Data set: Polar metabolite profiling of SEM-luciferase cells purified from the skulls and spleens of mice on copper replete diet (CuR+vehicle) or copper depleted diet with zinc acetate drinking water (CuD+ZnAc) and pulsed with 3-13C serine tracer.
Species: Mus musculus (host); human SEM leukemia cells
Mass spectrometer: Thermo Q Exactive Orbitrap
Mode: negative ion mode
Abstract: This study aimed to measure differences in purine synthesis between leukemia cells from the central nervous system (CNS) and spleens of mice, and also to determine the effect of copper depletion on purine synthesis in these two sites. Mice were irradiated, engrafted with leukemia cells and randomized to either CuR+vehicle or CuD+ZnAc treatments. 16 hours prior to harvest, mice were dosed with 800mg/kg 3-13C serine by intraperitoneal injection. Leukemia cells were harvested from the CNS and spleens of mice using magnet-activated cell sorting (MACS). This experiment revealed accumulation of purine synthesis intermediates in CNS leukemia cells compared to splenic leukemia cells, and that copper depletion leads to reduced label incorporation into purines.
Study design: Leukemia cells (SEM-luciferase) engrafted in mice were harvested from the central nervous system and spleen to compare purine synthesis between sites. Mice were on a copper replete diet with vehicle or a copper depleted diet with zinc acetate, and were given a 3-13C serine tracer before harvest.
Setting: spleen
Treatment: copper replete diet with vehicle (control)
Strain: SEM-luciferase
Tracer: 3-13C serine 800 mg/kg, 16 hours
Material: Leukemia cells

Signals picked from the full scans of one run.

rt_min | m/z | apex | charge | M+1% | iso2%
6.83 | 347.044 | 3.1e5 | - | - | -
6.83 | 377.055 | 3.1e5 | - | - | -
6.83 | 185.007 | 3.0e5 | - | - | -
6.85 | 808.125 | 3.1e6 | 1 | 38 | 14
6.85 | 381.050 | 2.4e6 | 1 | 14 | -
6.85 | 336.063 | 2.0e6 | - | - | -
6.85 | 336.328 | 1.3e6 | - | - | -
6.85 | 76.970 | 1.1e6 | - | - | -
6.85 | 256.237 | 8.8e5 | - | - | -
6.85 | 382.552 | 7.4e5 | - | - | -
6.85 | 369.086 | 6.2e5 | - | - | -
6.85 | 340.079 | 5.6e5 | - | - | -
6.85 | 272.023 | 5.3e5 | - | - | -
6.85 | 197.996 | 4.1e5 | - | - | -
6.85 | 495.081 | 3.4e5 | - | - | -
6.85 | 467.087 | 3.4e5 | - | - | -
6.85 | 373.064 | 3.3e5 | - | - | -
6.85 | 128.011 | 2.7e5 | - | - | -
6.85 | 84.009 | 2.5e5 | - | - | -
6.85 | 91.030 | 2.3e5 | - | - | -
6.87 | 338.079 | 9.0e5 | - | - | -
6.87 | 366.074 | 7.7e5 | - | - | -
6.87 | 369.014 | 6.8e5 | - | - | -
6.87 | 248.701 | 5.9e5 | - | - | -
6.87 | 331.054 | 5.5e5 | - | - | -
6.87 | 353.037 | 5.2e5 | - | - | -
6.87 | 171.103 | 4.3e5 | - | - | -
6.87 | 377.035 | 4.1e5 | - | - | -
6.87 | 161.046 | 4.0e5 | - | - | -
6.87 | 108.004 | 3.3e5 | - | - | -
6.89 | 283.265 | 2.4e6 | - | - | -
6.89 | 338.974 | 1.8e6 | - | - | -
6.89 | 293.177 | 1.6e6 | - | - | -
6.89 | 267.026 | 1.3e6 | - | - | -
6.89 | 491.095 | 9.9e5 | - | - | -
6.89 | 536.047 | 9.7e5 | - | - | -
6.89 | 135.024 | 9.2e5 | - | - | -
6.89 | 134.048 | 7.8e5 | - | - | -
6.89 | 820.576 | 7.8e5 | - | - | -
6.89 | 431.059 | 6.8e5 | - | - | -
6.89 | 403.063 | 6.7e5 | - | - | -
6.89 | 376.051 | 6.7e5 | - | - | -
6.89 | 585.026 | 6.1e5 | - | - | -
6.89 | 305.025 | 6.1e5 | - | - | -
6.89 | 607.995 | 5.3e5 | - | - | -
6.89 | 315.024 | 4.0e5 | - | - | -
6.89 | 291.084 | 4.0e5 | - | - | -
6.89 | 449.076 | 3.9e5 | - | - | -
6.89 | 81.046 | 3.6e5 | - | - | -
6.89 | 96.009 | 3.3e5 | - | - | -
6.89 | 287.981 | 3.1e5 | - | - | -
6.89 | 154.981 | 1.9e5 | - | - | -
6.91 | 339.075 | 3.4e6 | - | - | -
6.91 | 154.963 | 1.1e6 | - | - | -
6.91 | 184.962 | 9.0e5 | - | - | -
6.91 | 291.054 | 9.0e5 | - | - | -
6.91 | 413.074 | 8.4e5 | - | - | -
6.91 | 641.019 | 8.3e5 | - | - | -
6.91 | 299.063 | 5.0e5 | - | - | -
6.91 | 458.070 | 3.8e5 | - | - | -
6.91 | 359.025 | 3.5e5 | - | - | -
6.91 | 712.968 | 3.3e5 | - | - | -
6.91 | 266.999 | 3.2e5 | - | - | -
6.91 | 399.101 | 2.9e5 | - | - | -
6.91 | 226.001 | 2.8e5 | - | - | -
6.91 | 227.006 | 2.8e5 | - | - | -
6.91 | 78.959 | 2.6e5 | - | - | -
6.91 | 203.038 | 2.6e5 | - | - | -
6.93 | 254.698 | 2.6e6 | 3 | 38 | -
6.93 | 563.044 | 1.6e6 | 1 | 25 | -
6.93 | 185.969 | 1.3e6 | - | - | -
6.93 | 138.969 | 1.2e6 | - | - | -
6.93 | 437.072 | 9.4e5 | - | - | -
6.93 | 349.040 | 8.9e5 | - | - | -
6.93 | 341.020 | 8.3e5 | - | - | -
6.93 | 322.995 | 6.6e5 | - | - | -
6.93 | 509.019 | 4.0e5 | - | - | -
6.93 | 125.007 | 3.7e5 | - | - | -
6.93 | 164.032 | 2.2e5 | - | - | -
6.95 | 95.980 | 7.1e5 | - | - | -
6.95 | 634.992 | 6.0e5 | - | - | -
6.95 | 74.007 | 5.5e5 | - | - | -
6.95 | 134.988 | 5.1e5 | - | - | -
6.95 | 313.024 | 3.7e5 | - | - | -
6.95 | 315.034 | 3.7e5 | - | - | -
6.95 | 142.963 | 3.3e5 | - | - | -
6.95 | 342.981 | 2.9e5 | - | - | -
6.95 | 112.004 | 2.6e5 | - | - | -
6.96 | 308.068 | 3.0e6 | 1 | 10 | 43
6.96 | 112.988 | 2.5e6 | - | - | -
6.96 | 166.044 | 2.3e6 | - | - | -
6.96 | 80.965 | 2.1e6 | - | - | -
6.96 | 205.160 | 1.2e6 | - | - | -
6.96 | 163.018 | 7.5e5 | - | - | -
6.96 | 352.058 | 6.6e5 | - | - | -
6.96 | 481.024 | 4.8e5 | - | - | -
6.96 | 319.990 | 4.4e5 | - | - | -
6.96 | 503.006 | 4.3e5 | - | - | -
6.96 | 126.968 | 4.1e5 | - | - | -
6.96 | 337.332 | 3.8e5 | - | - | -
6.96 | 136.994 | 3.6e5 | - | - | -
6.96 | 129.031 | 2.8e5 | - | - | -
6.96 | 203.057 | 2.4e5 | - | - | -
6.98 | 327.058 | 3.5e6 | - | - | -
6.98 | 157.012 | 1.3e6 | - | - | -
6.98 | 229.959 | 1.1e6 | - | - | -
6.98 | 249.043 | 9.1e5 | - | - | -
6.98 | 322.003 | 6.7e5 | - | - | -
6.98 | 318.997 | 6.2e5 | - | - | -
6.98 | 197.980 | 5.8e5 | - | - | -
6.98 | 348.056 | 5.7e5 | - | - | -
6.98 | 163.020 | 5.7e5 | - | - | -
6.98 | 405.008 | 5.2e5 | - | - | -
6.98 | 200.986 | 4.7e5 | - | - | -
6.98 | 329.074 | 3.9e5 | - | - | -
6.98 | 297.245 | 3.6e5 | - | - | -
6.98 | 381.032 | 3.5e5 | - | - | -
7.00 | 297.154 | 2.6e6 | - | - | -
7.00 | 365.994 | 2.0e6 | - | - | -
7.00 | 263.059 | 1.9e6 | - | - | -
7.00 | 86.025 | 8.0e5 | - | - | -
7.00 | 141.020 | 6.6e5 | - | - | -
7.00 | 198.986 | 6.1e5 | - | - | -
7.00 | 226.182 | 4.6e5 | - | - | -
7.00 | 118.999 | 4.2e5 | - | - | -
7.00 | 108.992 | 4.0e5 | - | - | -
7.00 | 103.005 | 3.8e5 | - | - | -
7.00 | 100.988 | 3.7e5 | - | - | -
7.00 | 531.001 | 3.5e5 | - | - | -
7.00 | 239.004 | 3.4e5 | - | - | -
7.00 | 200.019 | 3.4e5 | - | - | -
7.00 | 354.058 | 3.4e5 | - | - | -
7.00 | 125.002 | 2.8e5 | - | - | -
7.00 | 161.027 | 2.5e5 | - | - | -
7.02 | 336.047 | 4.5e6 | 1 | 16 | -
7.02 | 88.041 | 2.0e6 | - | - | -
7.02 | 135.035 | 1.2e6 | - | - | -
7.02 | 189.022 | 8.7e5 | - | - | -
7.02 | 128.983 | 8.3e5 | - | - | -
7.02 | 334.059 | 5.1e5 | - | - | -
7.02 | 294.180 | 4.2e5 | - | - | -
7.02 | 172.958 | 3.8e5 | - | - | -
7.02 | 130.051 | 3.6e5 | - | - | -
7.02 | 281.250 | 3.5e5 | - | - | -
7.02 | 409.100 | 2.8e5 | - | - | -
7.02 | 143.072 | 2.2e5 | - | - | -
7.04 | 142.981 | 3.4e5 | - | - | -
7.04 | 105.008 | 3.1e5 | - | - | -
7.04 | 275.003 | 2.3e5 | - | - | -
7.06 | 88.004 | 1.5e6 | - | - | -
7.06 | 244.028 | 6.0e5 | - | - | -
7.06 | 163.033 | 5.6e5 | - | - | -
7.06 | 129.039 | 3.8e5 | - | - | -
7.06 | 169.015 | 2.8e5 | - | - | -
7.08 | 166.055 | 1.9e6 | - | - | -
7.08 | 96.978 | 4.7e5 | - | - | -
7.08 | 136.994 | 4.1e5 | - | - | -
7.08 | 125.901 | 3.7e5 | - | - | -
7.08 | 321.064 | 3.1e5 | - | - | -
7.08 | 128.010 | 2.7e5 | - | - | -
7.10 | 269.132 | 3.3e5 | - | - | -
7.10 | 183.000 | 2.2e5 | - | - | -
7.12 | 353.055 | 2.2e6 | - | - | -
7.12 | 160.026 | 7.2e5 | - | - | -
7.12 | 373.064 | 2.8e5 | - | - | -
7.14 | 165.020 | 6.9e5 | - | - | -
7.14 | 325.096 | 6.3e5 | - | - | -
7.14 | 82.030 | 2.9e5 | - | - | -
7.14 | 331.030 | 2.5e5 | - | - | -
7.14 | 366.998 | 2.4e5 | - | - | -
7.14 | 378.050 | 2.3e5 | - | - | -
7.16 | 353.091 | 8.0e5 | - | - | -
7.16 | 380.066 | 5.7e5 | - | - | -
7.16 | 318.097 | 5.2e5 | - | - | -
7.16 | 307.067 | 3.7e5 | - | - | -
7.18 | 136.004 | 8.6e5 | - | - | -
7.18 | 292.001 | 3.9e5 | - | - | -
7.20 | 157.037 | 2.3e6 | - | - | -
7.20 | 229.977 | 8.2e5 | - | - | -
7.20 | 220.984 | 8.1e5 | - | - | -
7.20 | 247.995 | 5.8e5 | - | - | -
7.20 | 194.986 | 3.5e5 | - | - | -
7.21 | 145.051 | 2.4e5 | - | - | -
7.21 | 246.026 | 2.4e5 | - | - | -
7.23 | 294.992 | 4.6e6 | 1 | 10 | 55
7.23 | 154.015 | 4.3e6 | - | - | -
7.23 | 298.988 | 2.1e6 | - | - | -
7.23 | 192.989 | 1.0e6 | - | - | -
7.23 | 202.973 | 6.0e5 | - | - | -
7.23 | 581.000 | 4.3e5 | - | - | -
7.23 | 363.076 | 4.0e5 | - | - | -
7.23 | 146.083 | 3.6e5 | - | - | -
7.23 | 243.099 | 3.5e5 | - | - | -
7.25 | 195.811 | 1.1e6 | - | - | -
7.25 | 347.956 | 8.4e5 | - | - | -
7.25 | 232.984 | 5.7e5 | - | - | -
7.25 | 317.016 | 5.5e5 | - | - | -
7.25 | 275.048 | 4.9e5 | - | - | -
7.25 | 257.037 | 4.4e5 | - | - | -
7.25 | 305.000 | 4.2e5 | - | - | -
7.27 | 290.993 | 1.8e6 | - | - | -
7.27 | 217.049 | 1.7e6 | - | - | -
7.27 | 127.999 | 7.1e5 | - | - | -
7.27 | 328.062 | 5.1e5 | - | - | -
7.27 | 183.030 | 2.5e5 | - | - | -
7.29 | 319.032 | 1.0e6 | - | - | -
7.29 | 303.003 | 8.7e5 | - | - | -
7.29 | 330.062 | 8.6e5 | - | - | -
7.29 | 335.027 | 4.6e5 | - | - | -
7.29 | 572.083 | 3.8e5 | - | - | -
7.29 | 350.055 | 3.6e5 | - | - | -
7.29 | 142.981 | 3.3e5 | - | - | -
7.29 | 170.994 | 3.0e5 | - | - | -
7.29 | 307.031 | 2.7e5 | - | - | -
7.31 | 116.983 | 1.1e6 | - | - | -
7.31 | 320.093 | 7.7e5 | - | - | -
7.31 | 343.053 | 5.4e5 | - | - | -
7.31 | 333.029 | 4.0e5 | - | - | -
7.31 | 307.068 | 3.3e5 | - | - | -
7.31 | 131.024 | 2.7e5 | - | - | -
7.33 | 289.038 | 4.4e6 | - | - | -
7.33 | 347.044 | 1.7e6 | - | - | -
7.33 | 189.005 | 1.7e6 | - | - | -
7.33 | 134.865 | 1.5e6 | - | - | -
7.33 | 218.031 | 1.2e6 | - | - | -
7.33 | 158.994 | 1.1e6 | - | - | -
7.33 | 136.863 | 9.2e5 | - | - | -
7.33 | 134.895 | 6.6e5 | - | - | -
7.33 | 167.045 | 6.1e5 | - | - | -
7.33 | 279.038 | 5.7e5 | - | - | -
7.33 | 145.003 | 5.7e5 | - | - | -
7.33 | 357.069 | 4.6e5 | - | - | -
7.33 | 418.114 | 2.8e5 | - | - | -
7.35 | 337.042 | 4.4e6 | 1 | 15 | -
7.35 | 311.063 | 2.0e6 | - | - | -
7.35 | 168.837 | 1.9e6 | - | - | -
7.35 | 135.025 | 1.2e6 | - | - | -
7.35 | 323.044 | 1.0e6 | - | - | -
7.35 | 135.946 | 9.4e5 | - | - | -
7.35 | 421.077 | 9.0e5 | - | - | -
7.35 | 349.060 | 8.0e5 | - | - | -
7.35 | 219.046 | 6.5e5 | - | - | -
7.35 | 155.018 | 4.1e5 | - | - | -
7.35 | 390.038 | 4.1e5 | - | - | -
7.37 | 132.868 | 2.3e6 | - | - | -
7.37 | 213.982 | 2.2e6 | - | - | -
7.37 | 318.053 | 1.7e6 | - | - | -
7.37 | 317.033 | 1.6e6 | - | - | -
7.37 | 288.042 | 1.5e6 | - | - | -
7.37 | 341.074 | 9.8e5 | - | - | -
7.37 | 174.829 | 8.7e5 | - | - | -
7.37 | 351.039 | 8.1e5 | - | - | -
7.37 | 313.034 | 8.0e5 | - | - | -
7.37 | 385.064 | 7.0e5 | - | - | -
7.37 | 305.033 | 6.7e5 | - | - | -
7.37 | 73.030 | 6.5e5 | - | - | -
7.37 | 88.012 | 6.2e5 | - | - | -
7.37 | 305.016 | 5.9e5 | - | - | -
7.37 | 346.047 | 4.4e5 | - | - | -
7.37 | 135.072 | 4.3e5 | - | - | -
7.37 | 571.000 | 4.1e5 | - | - | -
7.37 | 108.902 | 3.6e5 | - | - | -
7.37 | 324.066 | 3.6e5 | - | - | -
7.39 | 391.034 | 1.2e6 | - | - | -
7.39 | 285.026 | 8.7e5 | - | - | -
7.39 | 368.057 | 8.5e5 | - | - | -
7.39 | 351.058 | 7.7e5 | - | - | -
7.39 | 347.027 | 5.6e5 | - | - | -
7.39 | 203.015 | 5.3e5 | - | - | -
7.39 | 290.042 | 4.6e5 | - | - | -
7.39 | 125.018 | 3.7e5 | - | - | -
7.41 | 94.925 | 2.6e6 | - | - | -
7.41 | 246.058 | 1.5e6 | - | - | -
7.41 | 145.003 | 1.2e6 | - | - | -
7.41 | 396.972 | 9.3e5 | - | - | -
7.41 | 86.001 | 6.3e5 | - | - | -
7.41 | 144.992 | 5.7e5 | - | - | -
7.41 | 352.070 | 4.2e5 | - | - | -
7.41 | 373.080 | 3.6e5 | - | - | -
7.42 | 170.834 | 2.8e6 | - | - | -
7.42 | 144.967 | 2.7e6 | - | - | -
7.42 | 185.010 | 1.2e6 | - | - | -
7.42 | 172.831 | 1.2e6 | - | - | -
7.42 | 359.044 | 6.3e5 | - | - | -
7.42 | 96.922 | 4.8e5 | - | - | -
7.44 | 112.988 | 3.3e6 | - | - | -
7.44 | 92.928 | 3.0e6 | - | - | -
7.44 | 160.992 | 2.1e6 | - | - | -
7.44 | 233.079 | 1.9e6 | - | - | -
7.44 | 278.999 | 1.9e6 | - | - | -
7.44 | 175.014 | 1.6e6 | - | - | -
7.44 | 278.003 | 7.0e5 | - | - | -
7.44 | 145.036 | 6.3e5 | - | - | -
7.44 | 91.717 | 6.3e5 | - | - | -
7.44 | 316.037 | 4.4e5 | - | - | -
7.44 | 257.031 | 3.8e5 | - | - | -
7.46 | 133.015 | 1.0e6 | - | - | -
7.46 | 329.033 | 8.1e5 | - | - | -
7.46 | 248.055 | 5.9e5 | - | - | -
7.46 | 213.018 | 3.5e5 | - | - | -
7.48 | 179.057 | 1.8e6 | - | - | -
7.48 | 303.050 | 6.7e5 | - | - | -
7.48 | 230.998 | 5.3e5 | - | - | -
7.48 | 166.015 | 4.5e5 | - | - | -
7.50 | 145.026 | 1.7e6 | - | - | -
7.50 | 345.028 | 1.5e6 | - | - | -
7.50 | 174.041 | 1.1e6 | - | - | -
7.50 | 346.057 | 5.2e5 | - | - | -
7.52 | 112.988 | 3.3e6 | - | - | -
7.52 | 219.052 | 3.1e6 | - | - | -
7.52 | 175.015 | 2.2e6 | - | - | -
7.52 | 215.068 | 1.7e6 | - | - | -
7.52 | 222.992 | 8.3e5 | - | - | -
7.52 | 175.089 | 8.1e5 | - | - | -
7.54 | 217.030 | 3.4e6 | - | - | -
7.54 | 145.063 | 2.6e6 | - | - | -
7.54 | 244.023 | 1.4e6 | - | - | -
7.54 | 245.008 | 7.3e5 | - | - | -
7.54 | 326.066 | 5.9e5 | - | - | -
7.54 | 78.959 | 4.3e5 | - | - | -
7.54 | 100.012 | 4.0e5 | - | - | -
7.56 | 145.024 | 3.7e6 | - | - | -
7.56 | 216.994 | 3.2e6 | - | - | -
7.56 | 290.089 | 1.3e6 | - | - | -
7.56 | 275.055 | 7.0e5 | - | - | -
7.56 | 189.088 | 5.4e5 | - | - | -
7.56 | 253.057 | 4.2e5 | - | - | -
7.58 | 145.061 | 3.6e6 | - | - | -
7.58 | 144.967 | 3.6e6 | - | - | -
7.58 | 247.047 | 2.0e6 | - | - | -
7.58 | 147.021 | 1.9e6 | - | - | -
7.58 | 88.041 | 1.9e6 | - | - | -
7.58 | 145.029 | 9.4e5 | - | - | -
7.60 | 144.007 | 3.6e6 | - | - | -
7.60 | 178.976 | 9.9e5 | - | - | -
7.62 | 402.119 | 1.1e6 | - | - | -
7.62 | 117.008 | 8.0e5 | - | - | -
7.62 | 214.013 | 6.3e5 | - | - | -
7.63 | 130.051 | 2.1e6 | - | - | -
7.63 | 78.959 | 6.4e5 | - | - | -
7.63 | 74.940 | 6.3e5 | - | - | -
7.63 | 130.958 | 4.9e5 | - | - | -
7.65 | 199.805 | 3.5e6 | - | - | -
7.65 | 112.012 | 4.2e5 | - | - | -
7.67 | 130.062 | 2.8e6 | - | - | -
7.67 | 72.943 | 2.3e6 | - | - | -
7.67 | 70.946 | 1.5e6 | - | - | -
7.67 | 145.037 | 1.5e6 | - | - | -
7.67 | 183.992 | 7.8e5 | - | - | -
7.67 | 552.176 | 7.3e5 | - | - | -
7.67 | 140.984 | 6.7e5 | - | - | -
7.69 | 196.986 | 2.4e6 | - | - | -
7.69 | 148.022 | 1.4e6 | - | - | -
7.69 | 166.039 | 1.4e6 | - | - | -
7.69 | 123.902 | 1.2e6 | - | - | -
7.69 | 145.034 | 1.1e6 | - | - | -
7.69 | 166.028 | 1.1e6 | - | - | -
7.69 | 439.150 | 1.0e6 | - | - | -
7.69 | 198.983 | 8.8e5 | - | - | -
7.69 | 288.121 | 7.9e5 | - | - | -
7.69 | 243.078 | 7.2e5 | - | - | -
7.69 | 145.039 | 7.2e5 | - | - | -
7.69 | 562.955 | 5.7e5 | - | - | -
7.71 | 117.020 | 2.5e6 | - | - | -
7.71 | 163.074 | 1.8e6 | - | - | -
7.71 | 806.283 | 1.7e6 | - | - | -
7.71 | 144.998 | 9.7e5 | - | - | -
7.71 | 144.990 | 9.0e5 | - | - | -
7.71 | 201.052 | 6.7e5 | - | - | -
7.71 | 331.046 | 6.5e5 | - | - | -
7.71 | 293.052 | 4.8e5 | - | - | -
7.73 | 550.180 | 2.2e6 | - | - | -
7.73 | 88.988 | 1.6e6 | - | - | -
7.73 | 201.018 | 1.2e6 | - | - | -
7.73 | 319.092 | 9.2e5 | - | - | -
7.73 | 155.035 | 7.8e5 | - | - | -
7.73 | 808.281 | 6.4e5 | - | - | -
7.73 | 276.988 | 6.0e5 | - | - | -
7.75 | 123.062 | 1.8e6 | - | - | -
7.75 | 161.036 | 1.0e6 | - | - | -
7.75 | 217.036 | 8.6e5 | - | - | -
7.75 | 141.020 | 4.7e5 | - | - | -
7.77 | 145.062 | 2.9e6 | - | - | -
7.77 | 201.022 | 1.6e6 | - | - | -
7.77 | 201.041 | 1.4e6 | - | - | -
7.77 | 305.053 | 1.2e6 | - | - | -
7.77 | 206.031 | 1.2e6 | - | - | -
7.77 | 177.041 | 1.1e6 | - | - | -
7.77 | 74.025 | 8.3e5 | - | - | -
7.77 | 187.026 | 7.8e5 | - | - | -
7.77 | 237.062 | 7.7e5 | - | - | -
7.79 | 551.173 | 3.2e6 | - | - | -
7.79 | 175.087 | 2.5e6 | - | - | -
7.79 | 124.988 | 1.8e6 | - | - | -
7.79 | 235.047 | 1.5e6 | - | - | -
7.79 | 212.999 | 1.4e6 | - | - | -
7.79 | 364.058 | 1.4e6 | - | - | -
7.79 | 215.057 | 1.1e6 | - | - | -
7.79 | 144.969 | 9.9e5 | - | - | -
7.79 | 216.037 | 9.4e5 | - | - | -
